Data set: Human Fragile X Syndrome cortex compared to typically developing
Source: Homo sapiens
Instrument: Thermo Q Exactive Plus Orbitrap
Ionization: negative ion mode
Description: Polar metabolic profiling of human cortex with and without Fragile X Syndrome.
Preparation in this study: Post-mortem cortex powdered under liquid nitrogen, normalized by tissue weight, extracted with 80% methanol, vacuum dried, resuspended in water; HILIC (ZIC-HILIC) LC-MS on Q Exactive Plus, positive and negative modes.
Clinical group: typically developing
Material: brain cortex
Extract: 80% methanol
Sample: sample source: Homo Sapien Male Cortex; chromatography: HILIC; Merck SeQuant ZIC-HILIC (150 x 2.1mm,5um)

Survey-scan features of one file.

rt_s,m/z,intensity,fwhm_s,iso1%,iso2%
607,175.024,7.4e4,27,-,-
607,143.034,6.2e4,19,-,-
607,107.049,6.1e4,19,-,-
607,239.115,3.4e4,6,-,-
607,403.147,3.1e4,14,-,-
607,239.022,2.9e4,12,-,-
607,327.309,2.8e4,20,-,-
607,394.068,2.0e5,14,-,-
607,273.996,4.7e4,11,-,-
607,282.021,4.3e4,7,-,-
607,276.895,4.1e4,20,-,-
607,357.071,4.0e4,9,-,-
607,349.977,4.0e4,11,-,-
607,426.065,3.7e4,14,-,-
608,106.040,3.1e5,6,-,-
608,154.061,1.7e5,13,-,-
608,145.061,1.6e5,13,-,-
608,236.988,1.0e5,21,-,-
608,547.169,9.9e4,9,-,-
608,282.034,9.5e4,10,-,-
608,303.107,8.3e4,15,-,-
608,299.003,7.1e4,15,-,-
608,239.016,6.0e4,10,-,-
608,346.126,5.3e4,13,-,-
608,127.050,4.2e4,14,-,-
608,234.062,3.7e4,8,-,-
608,254.920,3.4e4,6,-,-
608,546.173,3.2e4,9,-,-
608,122.032,2.8e4,10,-,-
609,576.091,1.4e5,14,19,-
609,292.097,4.7e4,13,-,-
609,228.010,3.2e4,11,-,-
609,289.115,3.2e4,13,-,-
610,143.107,2.4e5,83,-,-
610,241.083,1.2e5,24,-,-
610,360.011,1.1e5,9,-,-
610,179.048,1.0e5,7,-,-
610,75.771,7.1e4,23,-,-
610,332.110,6.6e4,18,-,-
610,439.085,4.8e4,13,-,-
610,444.090,4.8e4,13,-,-
610,438.985,4.6e4,13,-,-
610,124.006,4.4e4,10,-,-
610,71.268,4.1e4,22,-,-
610,131.070,4.0e4,14,-,-
610,166.974,3.5e4,17,-,-
610,186.989,3.5e4,7,-,-
610,116.034,3.2e4,11,-,-
610,259.030,3.0e4,7,-,-
610,308.072,2.9e4,20,-,-
610,236.917,2.8e4,13,-,-
610,373.035,7.8e4,10,-,-
610,318.102,7.5e4,16,-,-
610,406.183,7.1e4,13,18,-
610,536.069,6.4e4,15,-,-
610,330.902,4.6e4,16,-,-
610,491.133,4.5e4,12,-,-
610,422.088,3.2e4,13,-,-
611,207.014,3.1e5,26,9,-
611,306.113,1.4e5,16,15,-
611,182.996,1.2e5,23,-,-
611,215.032,8.6e4,13,-,-
611,155.045,8.2e4,24,-,-
611,203.103,6.1e4,16,-,-
611,302.010,5.9e4,26,-,-
611,217.029,3.8e4,7,-,-
611,73.468,3.3e4,14,-,-
611,320.997,3.0e4,13,-,-
612,528.181,5.1e4,14,-,-
612,340.971,3.3e4,10,-,-
612,288.081,3.3e4,20,-,-
613,136.032,1.3e5,26,-,-
613,303.060,9.8e4,19,-,-
613,80.964,7.6e4,32,-,-
613,262.963,6.1e4,13,-,-
613,272.089,5.2e4,26,-,-
613,303.112,4.7e4,16,-,-
613,117.074,4.1e4,38,-,-
613,216.051,3.3e4,7,-,-
613,135.944,3.0e4,6,-,-
613,226.035,2.0e5,23,-,-
613,302.912,3.9e4,7,-,-
613,303.117,3.5e4,13,-,-
614,285.060,1.1e5,22,-,-
614,226.942,9.4e4,48,-,-
614,182.045,8.5e4,23,-,-
614,381.061,4.9e4,26,-,-
614,303.045,3.9e4,4,-,-
614,220.178,3.3e4,16,-,-
614,236.910,2.8e4,4,-,-
614,425.006,9.8e4,23,-,-
614,428.080,4.5e4,20,-,-
614,445.024,3.3e4,22,-,-
616,152.985,2.9e5,20,-,-
616,393.081,4.1e4,19,-,-
616,341.109,3.9e4,19,-,-
617,461.027,2.0e5,26,-,-
617,523.058,7.4e4,17,-,-
617,100.039,3.6e4,27,-,-
617,180.521,3.6e4,6,-,-
617,303.253,3.2e4,14,-,-
617,100.984,3.0e4,9,-,-
618,115.075,2.6e5,58,-,-
618,608.178,1.7e5,19,-,-
618,490.080,8.6e4,17,-,-
618,481.001,6.9e4,23,-,-
618,345.040,5.7e4,24,-,-
618,565.119,4.6e4,23,-,-
618,121.518,3.5e4,10,-,-
618,156.066,3.5e4,17,-,-
618,117.055,3.1e4,25,-,-
618,213.143,2.9e4,6,-,-
619,384.033,2.9e4,19,-,-
620,615.260,1.3e5,25,-,-
620,304.062,8.4e4,22,13,-
620,200.056,6.2e4,20,-,-
620,164.115,4.0e4,153,-,-
620,482.996,3.7e4,14,-,-
620,186.114,3.4e4,22,-,-
620,545.041,3.0e4,19,-,-
620,447.063,1.3e5,19,-,-
620,350.103,4.0e4,21,-,-
621,151.037,1.9e5,19,-,-
621,130.032,1.5e5,20,-,-
622,423.043,7.8e4,16,-,-
622,535.085,5.3e4,25,-,-
622,616.263,4.3e4,26,-,-
622,629.158,3.1e4,13,-,-
623,107.035,2.4e5,6,12,-
623,325.065,1.9e5,21,13,-
623,132.056,1.3e5,4,-,-
623,109.039,1.3e5,7,-,-
623,145.050,9.7e4,29,-,-
623,91.029,6.9e4,6,-,-
623,83.024,6.8e4,4,-,-
623,601.245,5.7e4,27,-,-
623,325.053,4.8e4,11,-,-
623,81.044,4.2e4,6,-,-
623,163.061,4.2e4,17,-,-
623,82.040,3.4e4,13,-,-
623,123.055,3.0e4,31,-,-
623,629.276,1.3e5,26,35,17
623,609.180,5.5e4,19,-,-
623,685.111,5.0e4,13,20,-
623,244.046,3.7e4,10,-,-
624,569.239,6.3e4,20,32,-
624,241.059,6.2e4,23,-,-
624,643.291,6.0e4,25,-,-
624,120.056,3.5e4,9,-,-
624,129.042,3.5e4,6,-,-
624,303.030,2.8e4,6,-,-
626,206.038,1.8e5,29,-,-
626,89.026,6.0e4,12,-,-
626,332.021,5.4e4,19,-,-
626,89.021,5.1e4,10,-,-
626,368.059,3.0e4,15,-,-
626,585.096,3.0e4,16,-,-
626,423.030,2.9e4,21,-,-
627,115.075,2.7e5,22,-,-
627,535.587,3.1e4,20,-,-
629,545.103,2.3e5,14,22,7
629,207.039,3.0e4,29,-,-
629,593.159,2.9e4,15,-,-
629,445.013,4.2e4,23,-,-
630,216.916,4.0e4,39,-,-
630,155.107,3.2e4,32,-,-
631,393.109,7.1e4,15,16,-
631,153.091,4.6e4,74,-,-
631,206.163,3.4e4,100,-,-
633,154.946,1.3e5,13,-,-
633,196.928,2.8e4,13,-,-
633,116.034,2.8e4,13,-,-
633,471.066,4.5e4,15,16,-
633,501.042,4.4e4,13,-,-
634,209.030,1.6e5,22,-,-
636,242.067,3.1e5,15,12,-
636,201.135,5.4e4,18,-,-
636,259.008,4.6e4,18,-,-
636,259.034,3.9e4,15,-,-
636,330.902,3.4e4,34,-,-
636,220.899,3.0e4,17,-,-
636,549.098,3.6e4,12,29,-
637,312.891,7.6e4,31,-,-
637,398.956,5.5e4,18,-,-
637,280.993,5.0e4,16,-,-
637,160.061,4.5e4,15,-,-
637,362.121,3.7e4,22,-,-
637,152.926,3.4e4,38,-,-
637,238.898,3.3e4,38,-,-
639,520.018,3.0e4,18,-,-
639,541.036,4.1e4,12,-,-
640,519.053,2.9e5,12,14,6
640,281.005,1.7e5,18,-,-
640,414.977,1.5e5,15,-,-
640,129.091,1.4e5,22,-,-
640,378.982,1.3e5,22,-,-
640,149.008,9.7e4,18,-,-
640,353.005,5.0e4,19,-,-
640,99.044,4.6e4,25,-,-
640,476.959,4.3e4,21,-,-
